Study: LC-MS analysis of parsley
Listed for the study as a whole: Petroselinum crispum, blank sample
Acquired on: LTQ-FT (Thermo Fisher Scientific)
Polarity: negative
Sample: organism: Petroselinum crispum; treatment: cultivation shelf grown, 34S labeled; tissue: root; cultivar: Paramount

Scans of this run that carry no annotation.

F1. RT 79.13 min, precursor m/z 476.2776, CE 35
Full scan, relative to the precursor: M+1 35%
(279.2788,100)

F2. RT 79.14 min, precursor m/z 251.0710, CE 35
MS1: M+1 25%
(233.0878,25)
(223.0573,71)
(222.0848,33)
(209.0750,44)
(207.9970,100)
(207.1109,98)
(181.0262,26)
(179.1025,32)
(129.8774,20)
(98.9951,24)

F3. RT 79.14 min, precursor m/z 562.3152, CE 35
(502.3741,100)
(269.0361,31)

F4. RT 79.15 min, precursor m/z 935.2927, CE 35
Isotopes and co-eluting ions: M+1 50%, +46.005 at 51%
(815.0950,28)
(797.3663,16)
(787.2779,25)
(771.3122,33)
(755.3578,14)
(743.4328,7)
(677.2272,13)
(623.3070,100)
(579.2946,7)
(485.1382,5)

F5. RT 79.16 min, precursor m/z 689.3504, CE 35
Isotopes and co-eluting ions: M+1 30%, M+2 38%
(671.5853,9)
(670.8776,7)
(653.2955,28)
(645.4967,5)
(634.8489,11)
(602.7338,7)
(476.3411,6)
(415.2372,29)
(397.2455,100)
(305.2402,6)

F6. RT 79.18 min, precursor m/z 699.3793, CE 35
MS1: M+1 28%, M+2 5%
(653.2282,100)
(397.1501,7)

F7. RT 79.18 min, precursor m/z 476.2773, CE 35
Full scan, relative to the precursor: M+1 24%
(279.2272,100)

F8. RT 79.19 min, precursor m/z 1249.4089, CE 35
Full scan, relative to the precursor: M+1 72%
(1129.4259,17)
(1111.3284,100)
(1110.4534,52)
(1085.4628,10)
(1084.4617,12)
(937.3281,28)
(935.2985,13)
(919.3894,27)
(817.3430,16)
(773.4785,12)

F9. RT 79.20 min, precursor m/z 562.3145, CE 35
(544.1293,4)
(502.4145,100)
(431.2710,6)
(269.0574,42)

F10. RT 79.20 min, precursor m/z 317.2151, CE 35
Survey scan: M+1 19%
(299.2361,100)

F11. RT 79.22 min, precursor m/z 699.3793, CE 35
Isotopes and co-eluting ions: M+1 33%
(653.2173,100)
(397.2480,5)

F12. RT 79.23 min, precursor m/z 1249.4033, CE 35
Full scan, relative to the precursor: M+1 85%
(1129.1223,34)
(1111.4143,100)
(1110.2756,39)
(1085.3806,14)
(937.3972,41)
(919.5343,15)
(918.9208,13)
(817.2729,10)
(799.2379,16)
(773.3942,11)

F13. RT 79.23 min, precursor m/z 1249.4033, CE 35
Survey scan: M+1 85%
(1129.3586,5)
(1112.4053,8)
(1111.3938,100)
(937.3154,6)
(919.3202,7)

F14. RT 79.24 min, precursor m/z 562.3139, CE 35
(502.3672,100)
(431.3618,11)
(269.1389,43)

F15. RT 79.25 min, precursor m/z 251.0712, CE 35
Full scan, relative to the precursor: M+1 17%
(237.1054,10)
(223.0004,100)
(222.0426,30)
(208.1228,56)
(207.1507,74)
(205.1959,10)
(194.1835,17)
(191.1873,17)
(189.2007,13)
(163.0488,33)

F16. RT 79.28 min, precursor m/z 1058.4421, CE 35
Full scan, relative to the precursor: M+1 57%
(1022.3518,7)
(1013.7997,5)
(800.2135,100)
(799.2104,17)
(798.3918,6)
(756.5656,5)
(542.2520,42)
(506.1914,15)
(505.3648,5)
(488.0954,5)

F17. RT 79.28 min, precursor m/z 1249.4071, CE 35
(1129.2706,12)
(1128.3386,4)
(1111.3473,100)
(1110.3849,17)
(1085.5125,6)
(1084.6989,6)
(991.4338,5)
(937.3107,22)
(919.3306,19)

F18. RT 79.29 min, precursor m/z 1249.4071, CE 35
(1112.4370,5)
(1111.3579,100)
(919.1948,4)

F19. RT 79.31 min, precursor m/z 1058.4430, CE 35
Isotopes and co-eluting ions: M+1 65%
(1040.2617,6)
(1014.5685,5)
(1013.9270,6)
(845.1094,5)
(800.2939,100)
(756.2672,9)
(542.3104,31)
(506.1256,14)
(488.3286,6)

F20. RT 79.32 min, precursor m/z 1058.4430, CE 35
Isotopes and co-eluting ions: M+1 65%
(1015.3661,9)
(939.2786,49)
(921.3212,10)
(895.4220,11)
(801.3004,100)
(800.3414,63)
(783.0515,27)
(543.1805,32)
(542.2483,43)
(506.2408,9)

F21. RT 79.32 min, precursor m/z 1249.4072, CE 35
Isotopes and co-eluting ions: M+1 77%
(1112.3834,5)
(1111.3413,100)

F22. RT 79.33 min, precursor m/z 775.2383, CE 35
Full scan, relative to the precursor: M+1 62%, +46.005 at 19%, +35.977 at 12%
(731.4542,12)
(702.3782,10)
(637.1458,76)
(463.2402,45)
(462.1849,100)
(445.2498,34)
(434.1383,24)
(343.1909,27)
(329.1598,11)
(315.1387,12)

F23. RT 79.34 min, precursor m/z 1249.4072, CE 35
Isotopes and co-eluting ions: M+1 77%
(1113.4741,6)
(1112.4104,100)
(1111.5250,23)

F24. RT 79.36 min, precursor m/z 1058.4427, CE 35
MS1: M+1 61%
(1014.2863,6)
(800.4186,100)
(799.4576,30)
(798.4271,7)
(782.3522,18)
(756.4541,9)
(542.3093,53)
(540.1530,11)
(506.1920,11)
(488.1344,8)

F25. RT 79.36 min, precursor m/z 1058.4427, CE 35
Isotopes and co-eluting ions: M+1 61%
(939.3085,12)
(801.4141,87)
(800.2952,100)
(757.4554,9)
(756.4749,14)
(747.4221,13)
(543.2466,17)
(542.2471,74)
(506.1450,13)
(488.2787,17)

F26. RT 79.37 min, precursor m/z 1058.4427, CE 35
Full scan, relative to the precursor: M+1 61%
(940.3711,35)
(895.5115,11)
(802.4149,89)
(801.4158,100)
(800.4462,40)
(783.7359,12)
(544.2966,17)
(543.3220,44)
(542.3146,50)
(507.3395,20)

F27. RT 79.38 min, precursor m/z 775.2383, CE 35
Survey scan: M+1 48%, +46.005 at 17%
(729.6909,19)
(655.2347,22)
(637.2520,46)
(503.1479,20)
(463.2805,36)
(462.1614,100)
(445.2324,29)
(434.3071,13)
(343.1968,17)
(329.1556,27)

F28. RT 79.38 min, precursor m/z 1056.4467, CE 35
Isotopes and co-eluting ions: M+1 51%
(1038.2000,12)
(1012.4827,14)
(955.8273,11)
(798.3105,100)
(754.2869,20)
(702.4351,7)
(669.5901,10)
(546.3847,8)
(540.2153,49)
(522.2273,8)

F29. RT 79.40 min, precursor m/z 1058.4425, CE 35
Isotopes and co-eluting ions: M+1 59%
(939.1025,7)
(801.3311,30)
(800.2760,100)
(783.3573,8)
(782.3188,6)
(757.3766,7)
(756.4086,7)
(542.2074,41)
(524.2679,9)
(506.3102,10)

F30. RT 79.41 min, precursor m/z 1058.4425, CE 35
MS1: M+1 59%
(802.3511,42)
(801.3152,100)
(800.2684,42)
(758.3942,8)
(757.3967,9)
(544.2946,12)
(543.3423,19)
(542.2664,35)
(507.2698,11)
(506.1392,10)

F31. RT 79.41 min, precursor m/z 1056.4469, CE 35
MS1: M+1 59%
(1038.3936,12)
(1012.4236,11)
(944.6296,9)
(798.3673,100)
(764.0759,9)
(754.3420,10)
(658.3775,8)
(644.2653,8)
(540.1417,49)
(503.9451,12)

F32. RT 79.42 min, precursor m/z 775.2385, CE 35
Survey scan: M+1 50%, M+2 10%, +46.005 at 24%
(655.0212,20)
(637.3162,47)
(503.2844,49)
(463.2092,86)
(462.1781,100)
(445.2166,32)
(419.1785,20)
(391.3320,23)
(329.0862,18)
(325.0556,17)

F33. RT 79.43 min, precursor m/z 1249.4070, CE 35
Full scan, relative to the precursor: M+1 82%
(1112.3821,100)
(1111.5500,18)

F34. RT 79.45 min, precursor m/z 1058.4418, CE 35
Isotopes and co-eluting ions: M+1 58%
(1042.3416,14)
(802.3646,77)
(801.2965,100)
(800.2286,36)
(766.3503,12)
(757.6165,13)
(544.2185,12)
(543.3093,43)
(542.2339,49)
(506.3984,10)

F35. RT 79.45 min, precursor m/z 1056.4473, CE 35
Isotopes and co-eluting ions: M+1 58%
(1037.9543,5)
(1012.5498,4)
(887.2356,5)
(798.2649,100)
(780.3379,14)
(754.5308,6)
(669.5952,5)
(540.1504,37)
(522.2545,7)

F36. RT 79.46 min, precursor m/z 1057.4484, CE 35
(1038.0151,11)
(1013.5211,17)
(988.0431,29)
(975.8279,16)
(799.8385,11)
(799.2097,24)
(798.3842,100)
(771.3265,16)
(720.3956,12)
(540.4611,32)

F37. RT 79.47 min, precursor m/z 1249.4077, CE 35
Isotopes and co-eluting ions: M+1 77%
(1130.2722,7)
(1112.3837,100)
(1111.5966,31)

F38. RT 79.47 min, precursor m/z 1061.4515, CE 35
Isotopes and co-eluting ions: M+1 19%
(1015.1099,35)
(977.9574,19)
(940.3256,16)
(803.3986,79)
(802.4027,100)
(801.4949,25)
(544.1982,15)
(543.2433,28)
(542.2878,15)
(488.2419,17)

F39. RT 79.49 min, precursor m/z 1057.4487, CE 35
(968.5046,26)
(919.0514,45)
(860.6882,23)
(799.3280,73)
(798.1801,100)
(754.8380,24)
(701.1968,22)
(685.2787,21)
(540.2462,50)
(506.2304,32)

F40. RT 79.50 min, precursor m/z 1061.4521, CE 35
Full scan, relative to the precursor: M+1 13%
(803.2887,32)
(802.3091,100)
(801.2959,39)
(800.6005,8)
(545.2374,11)
(544.2759,15)
(543.2261,8)
(542.2744,20)
(524.1364,11)
(506.1497,9)

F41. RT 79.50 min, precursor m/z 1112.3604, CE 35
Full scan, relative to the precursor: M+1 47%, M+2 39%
(1094.4652,14)
(974.4613,14)
(873.1866,13)
(854.3762,100)
(849.6603,10)
(838.3673,16)
(836.2855,23)
(622.0818,9)
(596.2690,12)
(550.1510,9)

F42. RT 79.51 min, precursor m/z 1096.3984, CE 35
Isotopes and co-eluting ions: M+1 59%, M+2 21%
(1078.8656,17)
(898.3048,25)
(882.2263,18)
(838.2599,67)
(781.2991,32)
(780.4330,18)
(765.3680,25)
(605.4268,21)
(580.2554,100)
(526.3328,21)

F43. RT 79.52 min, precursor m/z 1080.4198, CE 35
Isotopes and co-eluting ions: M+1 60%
(1063.0361,14)
(1062.3997,15)
(995.3907,8)
(942.3937,8)
(926.4486,9)
(822.2603,81)
(804.3241,7)
(749.4974,8)
(564.2206,100)
(401.3109,14)

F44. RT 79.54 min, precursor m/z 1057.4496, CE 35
(1017.3447,37)
(962.2433,11)
(920.5046,12)
(919.3104,17)
(859.1925,15)
(799.4084,100)
(764.5657,12)
(726.7394,18)
(541.1305,48)
(539.8001,13)

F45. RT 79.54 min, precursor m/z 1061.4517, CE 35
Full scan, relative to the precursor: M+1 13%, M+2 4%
(856.6959,25)
(803.3363,67)
(802.3043,100)
(801.3510,79)
(722.4373,22)
(545.2744,17)
(543.3284,45)
(542.2627,47)
(507.3004,17)
(506.1935,26)

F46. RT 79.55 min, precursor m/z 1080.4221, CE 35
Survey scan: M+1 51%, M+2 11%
(1036.3987,9)
(982.2494,9)
(876.4141,7)
(869.3647,6)
(822.3171,100)
(820.2218,8)
(786.4349,7)
(749.3298,19)
(564.2063,79)
(510.1772,6)

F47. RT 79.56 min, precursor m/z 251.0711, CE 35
(233.2265,46)
(232.2123,22)
(223.2477,100)
(222.1772,35)
(221.1470,25)
(209.0513,24)
(207.2163,47)
(190.9647,23)
(189.1033,17)
(163.0882,44)

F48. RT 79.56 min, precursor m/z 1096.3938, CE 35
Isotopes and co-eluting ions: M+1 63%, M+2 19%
(1081.5828,10)
(1059.1860,29)
(965.4595,48)
(923.8174,12)
(838.1046,50)
(804.4005,38)
(773.1324,13)
(580.1521,100)
(456.9638,38)
(422.2356,54)

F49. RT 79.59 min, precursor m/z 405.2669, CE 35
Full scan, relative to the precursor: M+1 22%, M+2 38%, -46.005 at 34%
(387.2767,23)
(373.4115,48)
(359.2631,100)
(341.3671,34)

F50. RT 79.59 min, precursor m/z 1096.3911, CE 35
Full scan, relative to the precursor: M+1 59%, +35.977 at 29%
(1078.6115,50)
(1060.7944,24)
(1006.6918,10)
(838.2126,69)
(788.2404,35)
(753.6047,37)
(751.5522,67)
(639.2930,65)
(580.1948,100)
(579.2337,6)

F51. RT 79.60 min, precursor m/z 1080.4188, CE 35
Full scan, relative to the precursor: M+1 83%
(1062.4995,35)
(1036.4540,19)
(942.2191,12)
(822.2429,100)
(804.3046,25)
(780.8559,15)
(778.6075,38)
(754.5994,20)
(564.2441,50)
(528.2588,53)

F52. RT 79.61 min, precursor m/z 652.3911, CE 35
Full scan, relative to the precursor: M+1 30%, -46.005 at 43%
(633.2576,12)
(616.3857,18)
(608.4025,36)
(606.5923,100)
(593.1782,11)
(575.1874,22)
(572.7811,11)
(427.1564,21)
(375.3857,12)
(293.2745,14)

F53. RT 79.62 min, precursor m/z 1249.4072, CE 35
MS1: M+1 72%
(1129.2457,100)
(1111.4270,32)
(1110.4221,8)
(1085.2012,24)
(991.2224,10)
(937.2769,68)
(817.2621,11)
(773.2839,7)
(625.2651,30)
(503.3091,11)

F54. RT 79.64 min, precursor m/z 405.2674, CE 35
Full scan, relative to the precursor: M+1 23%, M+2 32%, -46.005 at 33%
(387.2599,23)
(373.3296,24)
(359.1919,100)
(341.3713,24)

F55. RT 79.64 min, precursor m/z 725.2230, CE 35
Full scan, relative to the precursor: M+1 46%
(549.2791,7)
(531.2155,100)
(517.3087,10)

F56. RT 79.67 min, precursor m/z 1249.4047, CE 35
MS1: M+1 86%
(1129.2197,100)
(1111.3291,17)
(1085.4824,16)
(1084.8645,6)
(991.3358,7)
(965.2467,6)
(937.3685,55)
(773.2377,7)
(625.3649,25)
(503.3061,9)

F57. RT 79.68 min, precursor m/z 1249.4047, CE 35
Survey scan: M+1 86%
(1130.2366,57)
(1129.2280,100)
(1111.3483,62)
(1085.3257,27)
(991.1945,13)
(965.2874,11)
(938.3802,27)
(937.3212,61)
(625.2794,36)
(503.2830,9)

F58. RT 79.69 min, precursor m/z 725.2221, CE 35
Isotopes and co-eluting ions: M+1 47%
(549.2460,6)
(531.2281,100)
(517.2483,11)

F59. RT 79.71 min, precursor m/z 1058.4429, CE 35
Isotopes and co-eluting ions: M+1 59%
(1040.2142,5)
(1014.4171,6)
(996.2925,7)
(800.3367,100)
(756.4302,15)
(702.2236,7)
(542.2662,43)
(540.2538,6)
(524.1149,6)
(506.0522,11)

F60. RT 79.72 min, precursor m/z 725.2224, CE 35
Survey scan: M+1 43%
(549.2249,4)
(531.2379,100)
(517.2789,9)

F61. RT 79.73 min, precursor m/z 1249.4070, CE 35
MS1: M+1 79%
(1129.2463,100)
(1111.3630,37)
(1110.2827,12)
(1085.3950,29)
(991.1847,13)
(965.3016,10)
(937.3804,69)
(817.1243,8)
(625.3167,27)
(503.3042,10)

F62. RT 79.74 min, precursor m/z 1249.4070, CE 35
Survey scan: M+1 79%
(1130.2922,44)
(1129.2612,85)
(1112.2924,9)
(1111.3214,100)
(1086.4073,10)
(1085.3074,21)
(991.2789,9)
(938.3444,20)
(937.2982,54)
(625.3046,29)

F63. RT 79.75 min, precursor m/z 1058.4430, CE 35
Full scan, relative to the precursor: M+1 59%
(1040.3047,7)
(1004.5536,6)
(800.4293,100)
(799.6449,19)
(782.2717,7)
(756.3293,36)
(542.3312,25)
(524.0695,11)
(506.3210,32)
(488.3330,8)

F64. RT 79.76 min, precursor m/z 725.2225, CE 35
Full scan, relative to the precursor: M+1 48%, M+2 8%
(549.2772,4)
(532.3422,29)
(531.2435,100)
(517.2507,8)

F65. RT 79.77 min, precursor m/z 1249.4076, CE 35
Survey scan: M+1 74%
(1130.2838,12)
(1129.2466,34)
(1111.3715,100)
(1085.2866,8)
(938.3334,7)
(937.2200,22)
(625.2637,11)

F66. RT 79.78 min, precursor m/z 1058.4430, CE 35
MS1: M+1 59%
(1041.3645,21)
(938.8840,12)
(801.3817,100)
(800.2904,66)
(757.4109,11)
(739.2179,19)
(543.3660,33)
(542.2080,39)
(524.2244,14)
(408.1906,10)

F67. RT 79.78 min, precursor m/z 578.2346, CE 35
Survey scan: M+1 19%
(560.3447,70)
(546.3278,100)
(542.5488,29)
(532.2057,27)
(528.2850,28)
(515.0357,36)
(492.3865,23)
(473.4484,44)
(397.2379,25)
(336.2877,30)

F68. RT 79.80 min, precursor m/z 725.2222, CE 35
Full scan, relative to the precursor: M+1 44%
(549.2684,5)
(532.2767,31)
(531.2634,100)
(517.2659,8)

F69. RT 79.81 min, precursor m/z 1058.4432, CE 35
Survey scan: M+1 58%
(1040.4666,10)
(929.9263,8)
(902.6611,7)
(800.2607,100)
(798.9210,8)
(782.2886,25)
(756.3843,23)
(542.3160,28)
(506.1495,15)
(488.1848,16)

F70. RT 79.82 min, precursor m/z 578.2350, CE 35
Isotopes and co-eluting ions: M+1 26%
(560.4161,34)
(546.3537,100)
(541.9744,16)
(536.6630,34)
(534.2954,31)
(532.5065,34)
(515.2922,70)
(363.2966,15)
(336.2752,18)
(196.0439,14)

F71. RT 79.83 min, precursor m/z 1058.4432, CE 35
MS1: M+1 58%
(1041.3157,29)
(1015.5035,17)
(801.3623,100)
(800.7228,67)
(782.9476,15)
(757.5454,12)
(756.4996,14)
(542.3567,20)
(506.1371,15)
(434.3329,11)

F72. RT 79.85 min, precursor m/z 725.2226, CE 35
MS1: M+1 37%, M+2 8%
(549.3152,4)
(532.3257,26)
(531.2378,100)
(517.2462,6)

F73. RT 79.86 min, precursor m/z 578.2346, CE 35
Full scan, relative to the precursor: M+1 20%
(561.5271,64)
(560.3181,66)
(546.3858,83)
(542.4411,44)
(534.3491,100)
(524.2341,47)
(515.3343,69)
(398.4764,22)
(376.2596,20)
(336.0708,27)

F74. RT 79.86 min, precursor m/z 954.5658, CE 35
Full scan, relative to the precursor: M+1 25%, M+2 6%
(834.3187,100)
(833.3371,36)
(816.3589,40)
(815.1930,11)
(790.3156,20)
(789.3080,7)
(788.2224,7)

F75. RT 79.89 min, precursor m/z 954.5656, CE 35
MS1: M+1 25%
(834.2963,100)
(833.4257,27)
(816.3323,36)
(815.4858,5)
(790.4174,28)
(788.2654,4)

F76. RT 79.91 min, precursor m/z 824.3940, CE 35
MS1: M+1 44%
(806.3298,100)
(780.4739,20)
(779.2911,17)
(695.2722,21)
(659.3350,15)
(651.8833,17)
(503.2506,19)
(308.0591,17)
(272.2289,33)
(254.1367,17)

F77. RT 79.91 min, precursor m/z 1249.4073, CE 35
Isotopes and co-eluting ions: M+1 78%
(1130.1980,7)
(1112.3622,100)
(1111.4657,19)

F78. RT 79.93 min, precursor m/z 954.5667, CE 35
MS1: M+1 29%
(910.4507,5)
(834.2646,100)
(833.2672,23)
(816.4318,30)
(815.3940,7)
(790.3730,28)
(789.3495,6)

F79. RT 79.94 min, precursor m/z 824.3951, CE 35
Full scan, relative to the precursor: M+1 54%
(806.4031,100)
(780.4426,21)
(776.5358,21)
(758.3763,22)
(551.4354,30)
(521.3254,18)
(515.5145,35)
(503.4052,45)
(272.2853,30)
(254.0453,44)

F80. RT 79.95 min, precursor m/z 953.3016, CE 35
(833.1719,100)
(815.4023,19)
(814.2263,5)
(789.4407,19)

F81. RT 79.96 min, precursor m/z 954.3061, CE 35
(834.1776,75)
(833.1686,100)
(816.3524,17)
(815.3055,28)
(790.4510,19)
(789.4280,16)
(476.4177,23)

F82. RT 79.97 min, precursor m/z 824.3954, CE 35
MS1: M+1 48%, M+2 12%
(806.5818,100)
(805.9775,20)
(779.6983,16)
(776.6724,20)
(695.4246,40)
(626.1374,21)
(521.3963,22)
(290.1215,24)
(272.1276,35)
(254.1799,43)

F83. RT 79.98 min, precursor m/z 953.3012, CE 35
(833.2748,100)
(815.3026,16)
(789.3721,22)
(787.3321,4)

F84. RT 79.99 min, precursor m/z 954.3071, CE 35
(834.2014,80)
(833.2426,100)
(816.3298,14)
(815.3045,24)
(790.3184,21)
(789.4067,20)
(476.3812,26)

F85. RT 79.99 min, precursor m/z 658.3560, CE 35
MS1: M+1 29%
(640.3116,100)
(622.3236,56)
(614.4918,27)
(612.2696,49)
(577.7593,44)
(540.2381,30)
(466.0380,28)
(312.2578,25)
(311.2251,32)
(287.0957,38)

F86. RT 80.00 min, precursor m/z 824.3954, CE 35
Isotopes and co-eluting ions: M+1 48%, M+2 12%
(807.5603,100)
(806.6077,61)
(781.5102,32)
(552.3966,39)
(504.7122,31)
(342.2672,30)
(332.1962,32)
(308.0775,29)
(272.1160,70)
(254.2356,49)

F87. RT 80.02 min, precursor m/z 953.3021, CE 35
(833.1802,100)
(815.4618,18)
(814.8572,7)
(789.3122,19)

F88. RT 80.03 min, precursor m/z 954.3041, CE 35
(834.2095,63)
(833.2056,100)
(816.4185,12)
(815.2593,17)
(790.4183,15)
(789.3115,20)
(476.3157,20)

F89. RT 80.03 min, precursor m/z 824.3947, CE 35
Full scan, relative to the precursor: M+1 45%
(807.3715,33)
(806.2435,100)
(789.6249,27)
(781.4734,36)
(780.6623,30)
(570.3003,24)
(308.2260,30)
(279.2436,25)
(272.2379,47)
(254.0922,39)

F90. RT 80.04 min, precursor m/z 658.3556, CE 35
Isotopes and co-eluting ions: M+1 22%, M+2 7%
(643.2502,10)
(627.5285,17)
(612.2902,100)
(568.3002,12)
(555.3482,40)
(528.3395,28)
(476.5307,34)
(446.2583,22)
(413.2317,9)
(368.0705,5)

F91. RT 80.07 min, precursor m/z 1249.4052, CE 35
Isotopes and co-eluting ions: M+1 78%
(1129.0734,84)
(1111.4327,100)
(1110.3156,69)
(1100.4489,61)
(1099.6868,24)
(1085.4130,80)
(1084.3925,78)
(991.3494,33)
(937.3976,27)
(936.2323,26)

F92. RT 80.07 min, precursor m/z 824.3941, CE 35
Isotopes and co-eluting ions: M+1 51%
(807.5341,100)
(806.2051,62)
(779.6745,61)
(745.5123,87)
(733.4611,47)
(706.4492,53)
(503.5494,55)
(308.2757,67)
(290.0755,59)
(254.1154,69)

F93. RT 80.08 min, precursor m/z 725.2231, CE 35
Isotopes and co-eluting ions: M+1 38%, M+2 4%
(553.3693,8)
(549.3069,4)
(531.3724,100)
(517.2891,12)
(391.2479,7)
(255.1891,6)

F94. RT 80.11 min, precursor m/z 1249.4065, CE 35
(1129.4124,65)
(1128.6122,32)
(1111.3505,100)
(1110.4083,94)
(1101.4629,25)
(1100.4062,54)
(1085.4015,88)
(1084.4993,87)
(1056.6211,26)
(937.2749,70)

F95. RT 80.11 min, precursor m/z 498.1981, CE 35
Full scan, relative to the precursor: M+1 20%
(467.0212,10)
(453.4401,19)
(444.1102,56)
(442.1601,13)
(426.2514,13)
(413.7879,26)
(357.1984,10)
(278.9178,13)
(245.9189,16)
(175.0047,100)

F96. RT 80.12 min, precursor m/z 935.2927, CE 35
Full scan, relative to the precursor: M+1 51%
(891.3446,8)
(815.2510,20)
(797.2813,100)
(787.2501,79)
(771.2670,88)
(743.3124,54)
(677.3618,43)
(651.1745,13)
(623.4163,21)
(579.3328,28)

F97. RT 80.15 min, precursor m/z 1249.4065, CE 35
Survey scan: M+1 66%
(1129.4159,73)
(1111.3645,100)
(1110.3684,76)
(1100.5413,34)
(1099.3710,25)
(1085.5400,55)
(1084.5659,47)
(991.2861,35)
(937.3961,92)
(557.1846,23)

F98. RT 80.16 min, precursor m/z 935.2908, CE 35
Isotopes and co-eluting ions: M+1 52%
(815.1232,17)
(797.3745,77)
(787.4096,66)
(786.4911,25)
(771.3015,100)
(743.3506,91)
(677.3519,32)
(623.1686,21)
(579.2898,34)
(528.2894,8)

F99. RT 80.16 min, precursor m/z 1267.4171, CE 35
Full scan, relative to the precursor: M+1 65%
(1147.3190,52)
(1146.3516,9)
(1129.3191,38)
(1128.1677,100)
(1115.2908,26)
(1102.3508,14)
(857.5675,11)
(815.9101,10)
(775.2208,18)
(637.0889,8)

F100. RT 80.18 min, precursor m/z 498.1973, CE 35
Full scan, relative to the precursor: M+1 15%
(488.2539,9)
(479.3917,24)
(472.0926,8)
(462.2016,15)
(460.2619,12)
(452.2131,10)
(435.7668,22)
(418.2202,12)
(402.2580,12)
(175.0345,100)
